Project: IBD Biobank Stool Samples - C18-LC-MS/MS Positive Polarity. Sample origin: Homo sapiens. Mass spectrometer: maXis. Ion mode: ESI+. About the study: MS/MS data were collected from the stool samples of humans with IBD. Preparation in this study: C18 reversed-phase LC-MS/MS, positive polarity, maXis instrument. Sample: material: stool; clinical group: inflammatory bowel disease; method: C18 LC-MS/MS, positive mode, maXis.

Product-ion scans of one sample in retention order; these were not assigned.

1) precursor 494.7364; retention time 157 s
-----
(120.0686, 9)
(129.0886, 38)
(136.0622, 13)
(159.0957, 11)
(173.1106, 100)
(174.1126, 10)
(188.0508, 12)
(197.1072, 7)
(201.1030, 19)
(203.1171, 7)
(205.0747, 6)
(221.1040, 7)
(226.0948, 15)
(231.0733, 15)
(242.1232, 5)
(244.1026, 10)
(306.1127, 6)
(313.1547, 5)
(327.1315, 7)
(345.1407, 9)
(440.2042, 8)
(458.2127, 9)
-----

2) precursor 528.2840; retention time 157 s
-----
(110.0603, 9)
(120.0680, 10)
(129.0889, 13)
(136.0630, 6)
(143.1034, 7)
(157.0804, 7)
(171.0936, 9)
(173.1108, 8)
(185.1450, 48)
(186.1474, 9)
(187.0860, 8)
(197.1079, 6)
(200.1185, 6)
(203.0817, 100)
(204.0839, 14)
(211.1202, 6)
(213.1374, 45)
(214.1379, 6)
(215.1160, 10)
(228.1119, 7)
(229.1313, 12)
(316.1534, 8)
-----

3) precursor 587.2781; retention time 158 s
-----
(101.0602, 7)
(136.0616, 8)
(159.0743, 9)
(171.0952, 7)
(183.0938, 15)
(200.1176, 11)
(201.1012, 24)
(209.0695, 8)
(211.0839, 11)
(214.1313, 7)
(215.1166, 9)
(228.1100, 25)
(229.0952, 8)
(229.1300, 100)
(230.1331, 16)
(242.1214, 8)
(243.1070, 8)
(286.1092, 8)
(329.1496, 7)
(339.1300, 13)
(341.1800, 10)
(357.1396, 23)
-----

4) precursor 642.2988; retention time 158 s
-----
(187.0834, 100)
(188.0856, 12)
(196.1187, 17)
(197.1028, 28)
(213.0956, 10)
(214.1270, 38)
(224.1096, 12)
(225.0949, 23)
(242.1182, 72)
(243.1202, 12)
(300.1524, 12)
(307.1362, 24)
(308.1218, 19)
(325.1445, 91)
(326.1324, 23)
(343.1523, 66)
(344.1494, 11)
(438.2137, 36)
(439.2144, 10)
(441.1768, 36)
(442.1795, 12)
(456.2215, 23)
-----

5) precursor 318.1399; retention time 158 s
-----
(115.0376, 5)
(117.0421, 4)
(118.0491, 4)
(130.0480, 18)
(130.0687, 4)
(131.0522, 3)
(132.0636, 53)
(133.0670, 6)
(142.0469, 14)
(143.0523, 3)
(144.0620, 36)
(145.0638, 4)
(146.0408, 6)
(159.0712, 100)
(160.0736, 11)
(170.0383, 25)
(188.0461, 12)
(205.0704, 2)
(255.1096, 2)
(301.1155, 7)
-----

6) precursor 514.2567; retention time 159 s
-----
(110.0564, 10)
(119.0343, 7)
(120.0646, 11)
(129.0852, 8)
(136.0575, 100)
(137.0603, 8)
(146.0436, 11)
(185.1411, 15)
(187.0833, 76)
(187.1189, 7)
(191.0593, 8)
(197.1030, 14)
(201.0427, 12)
(201.0962, 8)
(213.1332, 9)
(215.1111, 10)
(219.0521, 10)
(223.0781, 35)
(227.1460, 8)
(229.1233, 16)
(295.1254, 18)
(364.0800, 7)
-----

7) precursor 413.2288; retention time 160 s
-----
(157.1155, 18)
(183.1281, 5)
(185.1080, 3)
(229.1292, 100)
(230.1316, 10)
-----

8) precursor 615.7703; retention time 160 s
-----
(129.0874, 37)
(136.0601, 100)
(137.0632, 11)
(155.0637, 10)
(183.1282, 9)
(213.0634, 13)
(226.0928, 11)
(244.1015, 16)
(249.1311, 75)
(250.1330, 10)
(260.1671, 24)
(269.0946, 8)
(273.0882, 9)
(277.1235, 21)
(323.1340, 7)
(341.1431, 36)
(342.1461, 9)
(375.1808, 9)
(454.2133, 7)
(472.2221, 50)
(473.2244, 18)
(613.2706, 16)
-----

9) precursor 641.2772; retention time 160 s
-----
(120.0673, 5)
(173.1085, 8)
(185.1074, 9)
(187.0865, 5)
(195.0899, 5)
(199.0842, 7)
(201.0992, 6)
(211.1205, 5)
(213.0990, 50)
(214.1008, 6)
(215.1120, 6)
(227.0765, 14)
(229.0918, 6)
(229.1274, 5)
(314.1357, 11)
(324.1180, 7)
(342.1262, 9)
(344.1423, 35)
(345.1448, 7)
(441.1840, 100)
(442.1867, 25)
(443.1908, 5)
-----

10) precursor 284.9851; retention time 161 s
-----
(92.0381, 15)
(93.0411, 2)
(108.0313, 100)
(109.0339, 6)
(130.0001, 15)
(131.9971, 4)
(155.9920, 95)
(156.9939, 6)
(157.9884, 4)
(184.0506, 2)
-----

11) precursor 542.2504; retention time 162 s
-----
(155.0613, 4)
(173.0700, 16)
(183.0533, 5)
(183.1253, 3)
(201.0615, 20)
(229.1263, 100)
(230.1288, 12)
(314.1320, 2)
(342.1942, 3)
-----

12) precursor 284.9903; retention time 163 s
-----
(92.0394, 16)
(108.0330, 100)
(109.0359, 6)
(130.0027, 14)
(131.9989, 4)
(155.9949, 91)
(156.9975, 4)
(157.9909, 2)
-----

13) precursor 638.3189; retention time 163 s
-----
(169.0786, 3)
(183.1294, 16)
(186.1037, 25)
(187.1061, 2)
(211.1212, 15)
(214.0957, 18)
(215.1165, 100)
(216.1190, 11)
(311.1376, 13)
(328.1870, 2)
(424.2094, 3)
(425.2297, 18)
(426.2322, 4)
-----

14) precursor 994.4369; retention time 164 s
-----
(126.0416, 2)
(195.0908, 3)
(227.1509, 4)
(421.2342, 3)
(508.1843, 3)
(574.2075, 4)
(637.2162, 2)
(671.2516, 15)
(672.2555, 5)
(768.2947, 100)
(769.2966, 39)
(770.2993, 9)
(994.4367, 18)
-----

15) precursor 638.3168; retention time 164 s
-----
(141.0865, 2)
(159.0741, 3)
(169.0785, 3)
(183.1289, 16)
(186.1032, 21)
(187.1050, 2)
(211.1204, 12)
(214.0946, 18)
(215.1155, 100)
(216.1180, 11)
(311.1373, 11)
(328.1857, 2)
(424.2072, 2)
(425.2279, 11)
(426.2299, 4)
-----

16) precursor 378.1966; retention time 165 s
-----
(103.0428, 4)
(104.0426, 3)
(120.0676, 100)
(121.0708, 9)
(169.1139, 4)
(172.0963, 9)
(185.1443, 7)
(217.1116, 11)
(219.1249, 19)
(229.1289, 11)
(233.1387, 4)
(279.1382, 10)
(280.1416, 3)
-----

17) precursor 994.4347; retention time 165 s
-----
(126.0412, 5)
(195.0894, 4)
(227.1495, 5)
(229.1306, 2)
(324.1906, 3)
(421.2306, 3)
(443.1248, 3)
(508.1826, 4)
(574.2076, 5)
(637.2082, 2)
(671.2501, 13)
(672.2543, 3)
(768.2928, 100)
(769.2938, 34)
(770.2973, 8)
(771.3068, 4)
(994.4361, 17)
-----

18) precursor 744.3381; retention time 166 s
-----
(116.0561, 6)
(120.0667, 10)
(136.0615, 4)
(159.0721, 9)
(187.0844, 9)
(213.0972, 100)
(214.0992, 15)
(219.1215, 10)
(247.1131, 12)
(268.1328, 17)
(286.1407, 19)
(312.1543, 7)
(334.1350, 10)
(346.1706, 8)
(385.1973, 5)
(405.2007, 8)
(415.1856, 13)
(433.1923, 25)
(434.1940, 6)
(504.2573, 8)
(514.2346, 8)
(532.2509, 11)
-----

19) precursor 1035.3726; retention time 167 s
-----
(120.0663, 8)
(204.0606, 11)
(213.0621, 9)
(244.0629, 15)
(282.0739, 11)
(300.0845, 21)
(367.1518, 8)
(373.1035, 8)
(385.1588, 8)
(391.1117, 40)
(392.1159, 10)
(395.1435, 10)
(413.1539, 24)
(504.1838, 24)
(505.1830, 9)
(514.1873, 11)
(532.1968, 100)
(533.1987, 28)
(645.2650, 11)
(899.3199, 9)
(916.3312, 13)
(1035.3729, 39)
-----

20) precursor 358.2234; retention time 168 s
-----
(110.0589, 3)
(127.0319, 3)
(127.0713, 3)
(129.0501, 2)
(131.1009, 10)
(132.0845, 14)
(155.0618, 7)
(159.0674, 3)
(172.0499, 4)
(199.1546, 100)
(200.1562, 14)
(208.0713, 2)
(214.1307, 3)
(227.1452, 12)
(240.0939, 2)
(242.1177, 6)
(243.1168, 3)
(245.1539, 27)
(246.1579, 4)
(254.0836, 4)
(268.1264, 3)
(287.0592, 4)
-----

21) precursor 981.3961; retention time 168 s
-----
(227.0713, 9)
(229.1231, 16)
(355.1151, 20)
(395.1029, 12)
(430.1341, 8)
(454.1712, 8)
(511.1839, 11)
(523.1458, 15)
(541.1525, 15)
(612.2175, 9)
(622.2036, 23)
(623.1959, 13)
(624.1942, 12)
(640.2101, 47)
(641.2124, 10)
(725.2833, 12)
(735.2676, 12)
(736.2600, 13)
(753.2790, 100)
(754.2821, 33)
(755.2875, 9)
(981.3961, 41)
-----

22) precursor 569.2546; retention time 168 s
-----
(101.0588, 20)
(110.0566, 16)
(120.0648, 24)
(129.0845, 12)
(136.0577, 21)
(155.9916, 19)
(159.0703, 17)
(162.0547, 26)
(183.0879, 41)
(197.1028, 13)
(201.0976, 26)
(211.0799, 29)
(215.1104, 12)
(228.1027, 13)
(229.0900, 11)
(229.1230, 27)
(231.1407, 13)
(301.0797, 11)
(311.1321, 15)
(339.1219, 100)
(340.1251, 15)
(341.1716, 15)
-----

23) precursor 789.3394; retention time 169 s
-----
(136.0569, 36)
(159.0684, 27)
(214.1248, 41)
(215.1091, 100)
(229.1210, 47)
(242.1159, 40)
(281.1213, 27)
(284.1552, 16)
(292.0876, 22)
(299.1294, 56)
(366.1980, 23)
(367.1816, 47)
(378.1487, 33)
(384.2059, 17)
(394.1862, 28)
(395.1740, 36)
(412.1982, 48)
(413.1981, 17)
(527.2074, 19)
(547.2454, 27)
(575.2353, 50)
(789.3371, 22)
-----

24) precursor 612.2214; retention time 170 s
-----
(120.0641, 38)
(130.0462, 70)
(132.0845, 28)
(159.0695, 72)
(171.0885, 19)
(171.1262, 100)
(185.0990, 19)
(197.0999, 27)
(199.1150, 34)
(199.1518, 26)
(201.0980, 18)
(207.0841, 38)
(225.0928, 18)
(229.1213, 37)
(235.0785, 28)
(242.1147, 41)
(243.1023, 33)
(256.1102, 35)
(257.1064, 19)
(284.0993, 48)
(359.0687, 21)
(412.1389, 34)
-----

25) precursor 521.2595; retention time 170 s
-----
(120.0639, 32)
(130.0453, 12)
(131.0972, 11)
(136.0580, 11)
(159.0705, 17)
(165.0279, 12)
(173.1026, 12)
(181.0719, 8)
(182.0550, 19)
(185.1005, 9)
(199.1527, 100)
(200.1556, 18)
(205.0679, 8)
(215.1087, 12)
(227.1437, 71)
(228.1461, 10)
(229.1221, 38)
(233.1327, 12)
(242.1142, 12)
(271.1017, 8)
(282.1437, 13)
(295.1232, 32)
-----

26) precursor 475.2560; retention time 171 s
-----
(120.0720, 30)
(121.0750, 2)
(183.1344, 3)
(219.1320, 13)
(220.1349, 2)
(229.1378, 100)
(230.1399, 11)
(247.1249, 3)
(376.1930, 2)
-----

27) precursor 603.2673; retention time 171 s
-----
(102.0465, 11)
(130.0540, 11)
(132.0703, 10)
(143.1064, 70)
(144.0695, 8)
(157.0483, 13)
(159.0790, 100)
(160.0812, 9)
(170.0464, 6)
(171.0996, 50)
(172.1011, 9)
(187.0726, 9)
(270.1025, 18)
(287.1169, 62)
(288.1152, 20)
(298.0952, 18)
(300.1325, 31)
(304.1429, 26)
(305.1456, 8)
(316.1051, 9)
(458.2034, 6)
(486.1974, 7)
-----

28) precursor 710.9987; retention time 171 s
-----
(116.0611, 69)
(120.0715, 99)
(126.0447, 38)
(155.0694, 34)
(183.1347, 30)
(195.0976, 60)
(211.1278, 31)
(212.0866, 34)
(219.1313, 89)
(226.1004, 56)
(247.1246, 100)
(323.1455, 39)
(341.1548, 35)
(420.1914, 36)
(438.2002, 90)
(460.2188, 40)
(535.2457, 78)
(536.2505, 35)
(557.2646, 34)
(614.2818, 43)
(632.2913, 35)
(670.3372, 43)
-----

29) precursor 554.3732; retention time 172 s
-----
(197.1221, 2)
(199.1740, 43)
(200.1764, 6)
(227.1680, 44)
(228.1706, 6)
(229.1477, 100)
(230.1501, 13)
(326.2323, 3)
(328.2121, 8)
-----

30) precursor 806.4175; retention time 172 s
-----
(120.0771, 3)
(203.0960, 17)
(217.1260, 2)
(219.1414, 6)
(245.1198, 5)
(247.1360, 25)
(248.1389, 4)
(261.1502, 2)
(300.1460, 100)
(301.1480, 14)
(344.1850, 3)
(360.2159, 15)
(361.2181, 4)
(447.2086, 9)
(479.2860, 2)
(507.2789, 3)
(604.3278, 3)
(806.4185, 3)
-----
